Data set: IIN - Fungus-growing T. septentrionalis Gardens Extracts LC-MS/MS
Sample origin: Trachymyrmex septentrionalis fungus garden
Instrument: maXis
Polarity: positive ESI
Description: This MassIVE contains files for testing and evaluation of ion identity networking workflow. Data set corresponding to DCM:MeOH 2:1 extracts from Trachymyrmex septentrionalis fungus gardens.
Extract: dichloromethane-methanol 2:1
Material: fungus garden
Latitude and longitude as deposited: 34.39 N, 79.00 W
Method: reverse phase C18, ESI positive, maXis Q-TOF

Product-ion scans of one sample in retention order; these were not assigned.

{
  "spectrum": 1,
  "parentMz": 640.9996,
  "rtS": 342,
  "mz_values": [147.0787,182.0525,219.1591,242.9835,309.9602,312.6599,323.2121,329.1835,331.9605,333.9486,337.0884,345.1716,368.1845,369.2578,376.7469,393.9529,476.9753,501.2502,515.2424,538.9942,539.9744,540.0184,559.9574,561.0886,562.9862,582.0090,593.1807,601.9707,602.0280,602.0905,603.0598,638.3198],
  "intensity_values": [16,13,5,9,22,13,18,9,6,14,10,15,14,19,20,13,14,7,10,15,9,19,9,16,14,10,19,12,100,8,11,11]
}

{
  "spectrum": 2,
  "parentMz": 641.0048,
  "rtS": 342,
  "mz_values": [127.0259,157.0981,157.1452,158.1023,169.1211,204.9461,222.0708,246.8172,336.9550,337.0943,338.0896,365.0157,375.2205,382.1339,400.0936,433.1363,434.1354,482.3785,515.0187,523.9962,533.5360,540.0005,543.8950,565.3559,580.0320,582.0213,582.0601,593.0047,602.0265,602.0897,603.0122,603.0406,619.9813,630.9791,633.0033,641.0014],
  "intensity_values": [11,7,10,8,11,8,12,12,15,24,13,14,10,8,10,16,11,18,8,12,11,15,11,9,15,10,12,13,100,10,13,11,8,12,13,26]
}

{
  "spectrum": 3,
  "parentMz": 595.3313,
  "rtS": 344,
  "mz_values": [155.1421,159.1163,168.9579,197.1458,241.0745,250.1353,262.0744,288.0374,313.2638,317.1460,318.1505,335.0963,335.1543,336.1205,336.1504,336.3376,337.0972,343.0817,353.1595,354.1592,355.1590,379.0795,428.1082,439.0618,483.1781,499.0776,520.2909,539.2496,539.2895,593.0987,595.3228],
  "intensity_values": [13,9,12,7,9,10,8,12,5,100,7,8,51,5,17,4,7,7,32,17,5,8,10,5,4,5,4,5,8,8,15]
}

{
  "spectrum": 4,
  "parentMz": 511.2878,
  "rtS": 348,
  "mz_values": [130.0647,149.0180,167.0518,183.0579,188.0340,230.9632,266.1284,348.1440,373.2224,389.8079,391.0872,415.9554,444.1265,445.7266,452.0783,459.2279,481.0642,511.2917],
  "intensity_values": [10,13,12,8,10,6,4,7,8,6,5,9,9,8,4,6,8,100]
}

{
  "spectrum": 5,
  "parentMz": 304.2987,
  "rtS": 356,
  "mz_values": [119.0888,131.0307,134.1142,152.1038,161.0968,164.1020,181.9728,192.1627,205.1329,212.2370,213.2412,220.1593,220.2533,221.1716,221.8709,257.9058,302.2447,304.2963],
  "intensity_values": [4,3,4,4,4,6,4,4,4,90,6,3,3,3,5,4,7,100]
}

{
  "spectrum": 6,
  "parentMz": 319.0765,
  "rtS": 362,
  "mz_values": [127.0525,128.0556,131.0219,143.0455,145.0632,146.0706,155.0603,155.1300,156.0616,167.9998,175.1460,179.1120,186.9204,193.0183,194.8568,197.9854,201.1635,219.1412,263.1523,314.1432],
  "intensity_values": [38,6,6,9,14,5,100,7,18,5,4,7,5,6,7,7,4,5,5,4]
}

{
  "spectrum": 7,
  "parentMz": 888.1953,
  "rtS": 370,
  "mz_values": [161.0785,185.1403,196.0248,212.0483,221.0831,267.0752,267.1133,267.1547,268.1713,285.1777,322.9980,342.9829,347.7886,356.6637,362.2386,429.0779,430.9948,458.6661,478.1870,526.7752,560.9548,563.5200,573.0848,580.2635,610.9479,622.0261,643.2083,644.0133,685.0489,698.0059,730.9935,734.9593,803.3707,820.5209,826.2719,870.0070],
  "intensity_values": [6,6,10,8,9,9,9,100,9,6,12,7,5,7,7,7,10,8,5,5,8,9,8,6,5,5,5,49,8,5,11,7,8,6,9,5]
}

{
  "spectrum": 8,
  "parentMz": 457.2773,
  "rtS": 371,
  "mz_values": [154.9372,163.0453,174.0654,195.1060,223.1006,249.1142,286.2079,325.2134,328.1266,354.0786,370.2438,372.4149,391.0113,393.9784,457.2712],
  "intensity_values": [9,10,10,3,6,2,8,2,4,5,6,2,5,5,100]
}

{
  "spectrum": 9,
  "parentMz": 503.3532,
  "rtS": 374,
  "mz_values": [105.0283,109.0341,124.1058,147.0797,147.1194,170.8974,175.0121,186.9310,206.8775,215.0177,221.0954,257.1085,275.1126,294.1346,309.1232,333.1682,338.1575,343.2367,352.9900,361.2684,373.2456,375.9891,388.8035,424.2082,503.3547],
  "intensity_values": [13,5,13,11,11,12,20,11,9,8,8,11,12,6,10,10,17,5,11,7,7,6,6,9,100]
}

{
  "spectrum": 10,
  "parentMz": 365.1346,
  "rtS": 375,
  "mz_values": [151.1110,197.8908,238.8775,243.1010,245.0715,274.2549,275.1639,299.0050,317.1096,323.2298,324.2305,341.2314,363.1600,365.1314],
  "intensity_values": [5,7,8,8,7,7,5,6,5,8,6,7,10,100]
}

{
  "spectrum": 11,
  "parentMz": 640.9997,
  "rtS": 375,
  "mz_values": [149.0606,183.0949,196.8859,233.0875,251.1944,285.0322,345.0513,346.1866,365.1338,366.1326,366.2172,367.1241,393.0705,465.8369,469.1981,497.0818,510.0629,520.0068,530.1256,539.0117,540.0076,546.9030,555.0240,576.9512,579.1301,582.0272,582.1576,598.9636,599.1841,600.1978,602.0134,604.0259,606.2427,619.5909,638.2837,639.2809],
  "intensity_values": [23,27,27,22,16,18,19,25,21,43,12,21,21,35,16,10,19,15,27,17,27,21,14,23,13,26,11,12,13,22,100,21,17,22,14,20]
}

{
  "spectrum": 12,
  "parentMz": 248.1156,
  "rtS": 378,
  "mz_values": [123.0124,137.0545,138.0481,139.0038,141.0201,143.0410,148.0840,159.0312,167.0013,173.0486,185.0082,187.0282,188.0054,191.1299,193.1211,203.0235,203.0534,206.8282,207.0740,215.0230,220.0877,221.0327],
  "intensity_values": [38,26,22,20,21,20,17,25,76,21,100,26,16,15,25,92,18,13,58,14,11,43]
}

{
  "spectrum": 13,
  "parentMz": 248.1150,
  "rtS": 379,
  "mz_values": [99.0432,124.0815,141.0222,166.9986,168.0007,185.0072,203.0195,209.0137,241.1121],
  "intensity_values": [37,32,56,58,21,100,40,12,33]
}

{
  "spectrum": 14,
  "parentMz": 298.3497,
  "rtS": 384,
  "mz_values": [108.0048,120.0620,122.0065,133.0028,133.1075,136.0934,138.9585,159.1225,162.9965,165.9766,166.9810,186.2197,197.1383,207.0030,224.0352,225.0448,254.2048,267.0166,268.0142,298.3486],
  "intensity_values": [4,4,6,4,4,4,6,4,3,100,19,8,3,4,3,4,3,6,16,26]
}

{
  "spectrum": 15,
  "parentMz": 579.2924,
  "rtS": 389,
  "mz_values": [133.0834,199.1411,217.9492,219.1326,222.9015,255.2474,274.9591,279.1800,301.1362,302.1133,302.1399,302.1631,302.2770,303.1538,311.0854,353.0535,377.0822,381.1099,389.1255,393.0879,411.1697,429.0043,451.7901,495.2658,540.0179,541.0430,545.3459,575.4058,576.3865,577.3074,577.3900],
  "intensity_values": [14,10,14,15,16,14,12,17,100,11,34,21,6,15,15,15,13,15,8,11,11,7,14,12,8,15,9,8,6,6,9]
}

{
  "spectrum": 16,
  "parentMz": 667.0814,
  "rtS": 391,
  "mz_values": [115.0867,168.1137,209.1106,217.2226,220.9887,244.9777,249.9743,252.0905,255.2385,284.9432,290.0398,325.1905,333.9317,337.2532,352.9659,365.9140,371.1210,393.9795,413.9582,437.2036,456.7234,463.1071,471.1779,475.9870,477.9922,501.2144,538.9175,539.9977,540.0358,557.9948,576.9904,621.9532,622.0444,623.0455,624.0214,641.0123],
  "intensity_values": [8,7,6,6,4,5,6,4,8,4,6,5,5,5,4,6,7,8,5,4,5,8,7,4,10,5,5,6,7,4,4,24,100,20,11,8]
}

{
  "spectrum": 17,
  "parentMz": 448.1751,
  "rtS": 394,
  "mz_values": [131.0799,179.0140,232.0374,239.1400,249.0117,249.1568,255.0678,291.2157,297.2418,300.8109,307.1080,337.0557,344.9252,360.0481,360.1187,382.2053,389.2505,395.1904,404.1357,404.1960,405.2082,406.1843,438.2060,439.0729,446.2747,448.1815],
  "intensity_values": [11,10,8,8,6,8,6,6,8,10,10,8,4,9,8,6,9,7,14,100,25,9,7,6,5,39]
}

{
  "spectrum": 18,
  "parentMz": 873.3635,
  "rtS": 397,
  "mz_values": [404.1768,406.1823,448.1745,449.1804,450.1617],
  "intensity_values": [11,4,100,17,8]
}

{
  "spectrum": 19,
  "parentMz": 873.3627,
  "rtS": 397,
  "mz_values": [404.1895,405.1746,448.1758,449.1840,450.1816],
  "intensity_values": [12,3,100,19,9]
}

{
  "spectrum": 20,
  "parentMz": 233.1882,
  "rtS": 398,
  "mz_values": [119.0863,131.0799,133.0638,135.0723,138.1038,143.0845,147.1061,159.0784,159.1164,160.1253,175.1046,177.1382,185.1319,187.1069,201.1009,201.1214,202.1293,203.1520,204.1456,217.1559,218.1666,219.1693,233.1867],
  "intensity_values": [7,5,4,5,4,4,4,3,4,3,4,5,4,8,4,9,13,5,4,100,17,5,65]
}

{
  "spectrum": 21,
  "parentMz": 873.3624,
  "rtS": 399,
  "mz_values": [404.1871,405.1947,448.1815,449.1812,450.1504,450.1829],
  "intensity_values": [17,5,100,21,4,5]
}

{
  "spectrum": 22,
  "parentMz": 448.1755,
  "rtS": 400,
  "mz_values": [137.0611,146.9737,162.1215,166.0675,166.9746,173.1302,191.0873,191.1159,191.1423,199.1032,208.1376,209.0947,210.0587,221.0400,227.1009,232.0369,251.1518,254.1378,255.1817,255.2062,269.1574,283.1553,300.0401,301.2255,327.2111,345.1852,351.0968,367.8253,389.2644,391.0922,400.2524,404.1813,404.2871,405.1905,406.1859,446.3438],
  "intensity_values": [7,8,8,13,11,34,8,7,23,17,10,6,10,9,9,8,8,8,10,10,11,14,18,13,11,7,7,9,7,9,9,100,9,36,9,9]
}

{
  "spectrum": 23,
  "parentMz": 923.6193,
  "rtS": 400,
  "mz_values": [301.2080,320.6904,323.1964,324.1970,341.2079,342.2108,364.2306,470.2939,623.4205,922.0224],
  "intensity_values": [3,4,100,17,71,18,4,4,3,5]
}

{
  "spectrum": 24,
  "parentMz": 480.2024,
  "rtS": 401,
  "mz_values": [154.9436,155.0146,173.1189,179.0117,184.0426,195.1191,196.0715,198.0567,209.9963,210.0586,212.0616,222.1331,228.0504,237.0519,250.0507,279.0877,283.8107,305.1112,307.1843,332.1722,339.1537,355.1533,369.1553,382.2069,383.2090,384.2119,393.1985,394.2080,394.2316,395.2168,396.1061,400.8060,404.1831,405.1524,405.1964,414.1397],
  "intensity_values": [14,53,16,18,14,9,11,31,13,40,15,12,11,12,10,10,16,11,10,10,11,13,11,38,11,10,14,13,11,9,11,12,100,9,39,9]
}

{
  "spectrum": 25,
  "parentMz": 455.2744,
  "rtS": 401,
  "mz_values": [119.0594,155.0207,156.0725,184.0392,210.0555,218.0280,228.0694,240.1711,255.1987,272.0672,273.1859,289.0989,304.0808,357.1631,375.1354,375.1840,378.6943,379.2616,393.1372,393.2016,396.8221,398.1261,407.1462,407.2094,411.2014,412.2360,416.2074,453.2859,455.2737],
  "intensity_values": [11,7,16,9,9,7,14,8,7,6,18,5,8,10,6,18,9,15,5,32,4,7,5,8,6,4,7,6,100]
}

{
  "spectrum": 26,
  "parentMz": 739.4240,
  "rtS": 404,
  "mz_values": [133.0793,136.9250,162.0871,177.1304,189.0360,209.0012,215.1625,259.9325,267.2526,283.2577,285.2562,315.1479,339.1773,341.1868,349.1652,357.1240,358.1099,387.2426,388.8679,390.9095,408.8824,415.1069,426.8792,428.2122,435.2325,444.3231,449.1491,462.2517,493.2864,572.9706,600.4471,622.3544,680.3631,698.9620,699.0292,739.4139],
  "intensity_values": [8,8,10,9,5,6,12,10,8,5,7,5,6,10,9,6,9,5,5,7,9,5,6,6,6,9,8,5,5,7,6,12,5,5,7,100]
}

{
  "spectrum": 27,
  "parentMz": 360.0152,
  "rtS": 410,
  "mz_values": [95.0864,111.0493,113.0635,133.0854,163.0712,171.0775,190.1013,191.1430,192.1329,192.1500,192.1699,193.1494,200.0957,208.1034,217.1212,224.0626,230.1565,244.1486,251.0633,254.2194,261.2247,289.2829,303.1730,315.1960,324.3982,345.1131,358.3436,358.3772],
  "intensity_values": [13,11,19,16,6,19,17,100,14,22,16,15,15,17,15,11,12,16,19,7,12,13,9,15,6,8,14,30]
}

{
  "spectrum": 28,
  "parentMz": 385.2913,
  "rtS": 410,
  "mz_values": [109.0989,201.0993,214.0951,219.1164,234.8817,273.0713,275.8937,281.0565,288.0357,293.1387,323.2110,324.3322,331.2478,341.0744,342.1298],
  "intensity_values": [82,73,93,65,83,59,93,100,91,85,64,84,78,75,56]
}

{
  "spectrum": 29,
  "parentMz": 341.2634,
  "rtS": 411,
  "mz_values": [167.9967,191.1382,192.1610,202.2104,233.0248,246.9091,256.2566,257.2655,259.0311,261.1366,317.1207,325.1867,326.2317,341.2666],
  "intensity_values": [5,100,19,5,4,5,6,4,8,6,8,5,7,38]
}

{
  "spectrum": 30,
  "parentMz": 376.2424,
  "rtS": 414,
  "mz_values": [109.1059,123.1063,136.1100,164.1014,182.1076,183.0116,204.0962,254.0577,264.1312,265.1212,316.2320,317.2336],
  "intensity_values": [27,21,21,18,20,6,12,21,80,16,100,10]
}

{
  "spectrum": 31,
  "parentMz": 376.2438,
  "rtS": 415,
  "mz_values": [105.0622,164.1055,166.9874,182.1025,184.1155,200.1219,204.0983,220.0913,231.0840,233.1088,250.2185,255.1284,264.1111,264.1345,265.0989,265.1314,265.1634,314.2486,316.2334,327.2351,341.1704,356.2270,357.2545,359.1722,376.2397],
  "intensity_values": [8,14,7,5,7,6,7,8,5,9,11,9,23,16,6,8,7,6,16,8,8,15,7,6,100]
}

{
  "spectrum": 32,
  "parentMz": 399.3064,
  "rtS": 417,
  "mz_values": [115.9509,151.9793,193.0482,199.0178,229.1750,238.0682,245.9390,281.1684,291.9304,300.1043,313.1414,315.1545,320.1928,334.1203,341.1617,341.1929,355.9732,358.1355,359.1766,364.2322,370.9525,374.9508,379.0777,383.6603,397.2529,399.3047],
  "intensity_values": [11,5,8,8,4,5,5,7,4,6,3,7,7,6,4,6,4,10,7,8,5,7,5,8,8,100]
}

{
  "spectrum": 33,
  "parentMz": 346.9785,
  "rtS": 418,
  "mz_values": [116.0528,122.0237,136.0180,137.0170,138.0133,151.0758,153.0116,179.8510,179.9646,179.9867,180.9570,180.9894,181.9713,187.1432,209.0862,218.1196,221.8349,278.0566],
  "intensity_values": [6,7,32,7,9,8,6,9,55,100,10,15,3,5,5,9,5,4]
}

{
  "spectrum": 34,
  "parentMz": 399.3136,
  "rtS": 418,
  "mz_values": [107.0528,107.0730,115.9591,117.9572,133.9744,146.9941,151.9807,161.1023,212.8620,219.0076,228.9079,243.9299,257.0661,269.9299,270.9309,274.9441,281.1735,290.9036,290.9364,296.9391,316.1676,328.9806,333.2360,357.2475,359.1696,360.1433,373.9536,374.2072,389.2607,390.3166,391.9549,393.9762,395.9518,395.9777],
  "intensity_values": [25,67,100,50,57,38,64,57,80,69,35,24,75,46,52,38,45,20,34,66,62,64,47,48,33,36,36,59,26,20,31,35,41,31]
}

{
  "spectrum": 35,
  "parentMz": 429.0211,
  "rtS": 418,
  "mz_values": [106.0577,161.0860,164.9154,166.9870,167.9929,168.9801,186.8205,200.0917,206.0504,234.0387,240.1222,262.0311,263.0383,264.8705,268.8836,271.2995,303.1196,307.1576,311.2889,330.2128,343.1863,344.8357,366.7653,377.1900,381.2903,386.2525],
  "intensity_values": [9,6,8,11,53,12,6,10,10,8,15,100,8,6,5,11,7,7,15,10,13,10,10,6,8,8]
}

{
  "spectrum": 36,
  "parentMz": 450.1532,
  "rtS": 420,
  "mz_values": [107.0469,133.1030,135.0774,136.0803,167.9924,300.0565,316.0679,394.0728],
  "intensity_values": [13,3,100,13,7,4,5,8]
}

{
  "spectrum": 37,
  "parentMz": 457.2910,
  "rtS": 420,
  "mz_values": [121.0634,135.1160,149.0897,153.0219,163.9724,179.1206,180.1041,180.1292,181.0998,181.1228,182.1253,190.1169,193.1079,199.0987,202.1061,207.0313,217.1058,237.0143,237.1033,240.0770,268.1576,290.2032,319.1477,320.1371,328.2138,339.1682,357.1604,371.0986,381.1767,399.3340,401.2533,406.2679,416.2523,418.1469,454.3454,457.2849],
  "intensity_values": [14,7,7,15,10,4,11,9,15,17,7,14,9,12,9,10,12,7,5,6,6,6,6,9,7,7,7,10,11,9,11,11,7,11,6,100]
}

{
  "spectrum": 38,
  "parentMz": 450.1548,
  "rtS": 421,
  "mz_values": [107.0476,107.0830,131.0130,133.0764,135.0526,135.0780,135.8241,136.0881,137.1093,151.0330,151.1229,167.0939,190.1329,193.1448,214.0879,215.1776,233.0560,251.0652,257.1501,260.0222,260.1339,260.1604,262.0067,273.0317,283.1935,288.1489,311.1452,316.0652,316.1074,328.1592,334.2470,356.1004,359.1752,363.2502,368.3460,395.1024],
  "intensity_values": [29,9,7,12,18,100,4,17,7,10,8,9,6,6,5,8,10,6,4,17,8,4,9,11,7,11,5,6,8,6,7,10,13,6,8,15]
}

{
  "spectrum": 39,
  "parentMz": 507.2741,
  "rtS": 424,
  "mz_values": [96.0400,105.0620,111.0420,133.0992,163.0289,171.0690,193.1432,230.0195,239.0992,258.9925,259.0121,260.9968,273.1016,317.0814,317.2166,326.1190,345.1037,370.2583,378.0689,380.1193,395.2169,398.1285,398.2499,403.2002,407.8322,409.3307,415.2341,422.1438,425.9754,426.0037,426.9690,427.0023,452.1795,486.2488,487.0571,487.3364],
  "intensity_values": [56,55,75,55,58,73,65,38,42,39,82,52,100,42,49,58,49,42,51,33,42,68,49,58,42,32,37,44,76,88,38,52,67,61,48,31]
}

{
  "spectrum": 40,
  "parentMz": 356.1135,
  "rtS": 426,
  "mz_values": [97.0484,99.0607,106.0738,118.0701,119.0514,119.0898,133.0635,134.0758,136.0164,147.0771,148.0168,150.0209,150.0403,151.0144,161.1125,167.9964,175.1094,176.1091,189.1292,190.1266,191.1398,207.0926,208.0907,219.0601,240.0445,265.0476,266.0710,267.0681,281.0950,295.1046,297.1116,300.0473,301.0317,314.2019,322.1259,323.1143],
  "intensity_values": [8,7,7,7,8,6,100,10,12,22,12,8,11,9,9,18,19,6,37,12,6,6,6,6,6,13,20,9,6,9,7,36,10,6,25,12]
}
